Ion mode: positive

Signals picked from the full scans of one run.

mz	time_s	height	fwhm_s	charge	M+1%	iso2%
171.993	345	1.0e1	3	-	-	-
258.885	345	9.1e0	5	-	-	-
169.971	346	1.6e1	6	-	-	-
111.983	347	2.7e1	4	-	-	-
158.006	347	1.5e1	7	-	-	-
186.953	350	3.7e1	8	-	-	-
219.099	350	1.3e1	3	-	-	-
156.958	351	1.1e1	5	-	-	-
760.209	351	1.0e1	3	-	-	-
171.989	351	1.4e1	8	-	-	-
112.015	352	2.9e1	15	-	-	-
182.987	353	1.7e1	4	-	-	-
186.960	355	3.9e1	7	-	-	-
201.002	356	1.6e1	4	-	-	-
169.975	356	1.5e1	3	-	-	-
154.995	356	3.4e1	11	-	-	-
358.136	356	3.3e1	3	-	-	-
689.201	356	2.5e1	2	-	-	-
1285.429	356	1.5e1	4	-	-	-
341.143	357	1.6e1	4	-	-	-
114.966	357	1.4e1	15	-	-	-
149.946	357	8.2e0	5	-	-	-
159.967	359	1.5e1	12	-	-	-
142.964	359	9.1e0	12	-	-	-
1461.978	360	3.2e1	3	-	-	-
171.989	361	1.3e1	6	-	-	-
186.956	361	5.1e1	8	-	-	-
110.019	362	2.1e1	15	-	-	-
182.981	362	3.5e1	7	-	-	-
158.004	363	1.3e1	8	-	-	-
115.965	364	2.3e1	16	-	-	-
111.518	364	1.1e1	17	-	-	-
241.888	364	9.1e0	3	-	-	-
659.190	365	5.5e1	3	-	-	-
331.080	365	2.2e1	3	-	-	-
130.006	365	8.5e0	2	-	-	-
527.141	366	1.4e1	4	-	-	-
145.930	368	1.0e1	4	-	-	-
303.882	368	9.1e0	10	-	-	-
241.883	371	1.3e1	5	-	-	-
100.507	371	1.9e1	25	-	-	-
171.990	371	1.5e1	9	-	-	-
154.994	372	3.5e1	4	-	-	-
110.019	373	2.5e1	10	-	-	-
111.981	373	2.6e1	7	-	-	-
558.171	373	1.1e1	5	-	-	-
557.160	374	4.6e1	4	-	-	-
112.960	374	1.5e1	8	-	-	-
159.961	374	1.1e1	11	-	-	-
102.009	374	8.1e0	4	-	-	-
186.953	375	3.9e1	5	-	-	-
139.988	375	1.4e1	11	-	-	-
114.970	375	1.3e1	5	-	-	-
156.963	376	1.5e1	10	-	-	-
113.015	376	1.0e1	2	-	-	-
171.987	377	1.7e1	4	-	-	-
303.880	377	8.1e0	5	-	-	-
287.054	377	5.5e1	3	-	-	-
158.000	377	1.4e1	11	-	-	-
111.984	378	2.6e1	15	-	-	-
182.981	378	2.5e1	4	-	-	-
102.090	378	2.0e1	4	-	-	-
241.888	378	1.4e1	11	-	-	-
115.962	379	1.5e1	2	-	-	-
481.311	380	5.4e1	4	-	-	-
302.253	380	2.0e1	2	-	-	-
140.993	380	1.4e1	8	-	-	-
186.958	381	4.3e1	12	1	21	-
154.995	381	3.3e1	15	-	-	-
139.987	381	1.4e1	4	-	-	-
670.170	381	9.1e0	3	-	-	-
112.014	383	3.3e1	23	-	-	-
156.968	383	1.7e1	5	-	-	-
112.519	383	1.0e1	5	-	-	-
241.881	383	1.4e1	5	-	-	-
140.998	383	8.0e0	3	-	-	-
779.220	384	3.2e1	3	-	-	-
114.968	384	1.4e1	6	-	-	-
656.094	384	9.1e0	3	-	-	-
556.153	384	4.5e1	4	-	-	-
802.206	384	4.2e1	3	-	-	-
832.136	384	3.1e1	3	-	-	-
417.073	384	2.2e1	4	-	-	-
825.305	385	1.5e1	3	-	-	-
811.265	385	1.2e1	4	-	-	-
111.519	385	1.2e1	6	-	-	-
149.950	385	7.7e0	5	-	-	-
186.953	386	5.5e1	9	-	-	-
159.969	386	1.4e1	5	-	-	-
201.005	386	2.4e1	4	-	-	-
195.138	387	1.4e1	3	-	-	-
669.169	388	1.3e1	3	-	-	-
258.889	388	9.1e0	4	-	-	-
158.006	388	1.5e1	3	-	-	-
419.094	389	5.2e1	3	-	-	-
182.979	389	2.6e1	11	-	-	-
115.965	389	2.0e1	6	-	-	-
111.516	390	9.1e0	5	-	-	-
139.985	390	1.7e1	7	-	-	-
112.958	390	1.1e1	9	-	-	-
114.964	391	1.1e1	4	-	-	-
185.980	391	1.0e1	5	-	-	-
159.963	393	1.4e1	3	-	-	-
223.984	393	8.1e0	4	-	-	-
102.091	394	3.3e1	12	-	-	-
241.878	395	1.3e1	3	-	-	-
140.994	395	1.2e1	7	-	-	-
113.014	395	1.0e1	9	-	-	-
114.965	396	1.6e1	2	-	-	-
182.978	397	2.9e1	3	-	-	-
154.996	397	3.8e1	8	-	-	-
156.967	399	1.1e1	6	-	-	-
111.519	399	9.1e0	9	-	-	-
115.963	400	2.8e1	9	-	-	-
125.968	400	8.1e0	5	-	-	-
102.092	400	2.5e1	6	-	-	-
186.955	401	4.7e1	6	-	-	-
142.963	401	1.4e1	7	-	-	-
102.089	402	2.3e1	12	-	-	-
147.971	402	9.3e0	3	-	-	-
169.979	402	2.1e1	7	-	-	-
102.014	404	9.3e0	6	-	-	-
112.962	404	1.9e1	6	-	-	-
114.971	404	1.6e1	8	-	-	-
143.955	405	1.4e1	4	-	-	-
111.982	408	2.3e1	6	-	-	-
100.012	408	9.1e0	5	-	-	-
171.990	408	1.5e1	4	-	-	-
201.005	409	2.3e1	5	-	-	-
169.974	409	1.9e1	4	-	-	-
145.924	409	8.1e0	4	-	-	-
186.961	409	4.5e1	4	-	-	-
112.015	409	4.1e1	36	-	-	-
100.508	409	2.1e1	35	1	15	-
154.999	410	3.4e1	7	-	-	-
182.982	411	2.5e1	4	-	-	-
139.982	411	1.9e1	6	-	-	-
156.964	411	1.3e1	6	-	-	-
201.005	413	2.3e1	5	-	-	-
111.517	413	1.4e1	15	-	-	-
157.995	413	1.1e1	4	-	-	-
165.987	414	8.1e0	9	-	-	-
186.955	415	4.6e1	4	-	-	-
184.985	415	1.2e1	5	-	-	-
182.983	416	2.8e1	8	-	-	-
201.009	417	2.5e1	3	-	-	-
139.958	417	9.1e0	6	-	-	-
114.966	417	1.5e1	6	-	-	-
112.517	417	9.1e0	3	-	-	-
186.960	420	5.0e1	7	-	-	-
154.996	421	4.1e1	12	-	-	-
111.984	421	2.8e1	5	-	-	-
115.964	421	2.3e1	4	-	-	-
147.965	422	8.1e0	7	-	-	-
186.955	422	5.0e1	8	-	-	-
185.978	422	1.7e1	6	-	-	-
171.990	422	1.6e1	5	-	-	-
165.981	422	8.1e0	7	-	-	-
159.967	423	1.5e1	5	-	-	-
111.517	423	1.2e1	5	-	-	-
201.005	424	2.9e1	9	-	-	-
112.956	424	2.0e1	9	-	-	-
241.882	424	1.8e1	4	-	-	-
258.880	424	9.2e0	3	-	-	-
182.979	424	2.6e1	7	-	-	-
112.516	424	1.0e1	6	-	-	-
185.994	425	9.0e0	5	-	-	-
112.015	426	5.0e1	9	-	-	-
111.983	426	2.4e1	7	-	-	-
154.992	427	2.8e1	4	-	-	-
115.962	427	1.7e1	4	-	-	-
114.964	428	1.2e1	5	-	-	-
111.515	428	1.0e1	5	-	-	-
125.089	428	8.1e0	5	-	-	-
367.183	429	3.8e1	4	-	-	-
362.139	429	1.9e1	3	-	-	-
199.986	429	7.4e0	6	-	-	-
257.189	429	4.7e1	3	-	-	-
311.220	429	3.8e1	3	-	-	-
594.277	429	2.2e1	3	-	-	-
681.422	430	3.5e1	3	-	-	-
133.100	430	2.7e1	4	-	-	-
386.158	430	1.7e1	4	-	-	-
506.347	430	1.2e1	4	-	-	-
277.210	430	2.1e1	4	-	-	-
149.089	430	1.1e1	2	-	-	-
382.148	431	1.8e1	4	-	-	-
158.002	432	1.2e1	3	-	-	-
598.317	432	1.0e1	4	-	-	-
100.509	432	1.9e1	4	-	-	-
113.016	433	1.0e1	6	-	-	-
114.968	433	1.0e1	4	-	-	-
154.998	433	3.6e1	11	-	-	-
171.996	433	1.2e1	3	-	-	-
125.970	433	1.1e1	4	-	-	-
185.987	434	1.3e1	6	-	-	-
143.957	434	1.0e1	4	-	-	-
676.255	434	8.1e0	2	-	-	-
145.928	434	1.2e1	8	-	-	-
110.017	435	3.4e1	29	-	-	-
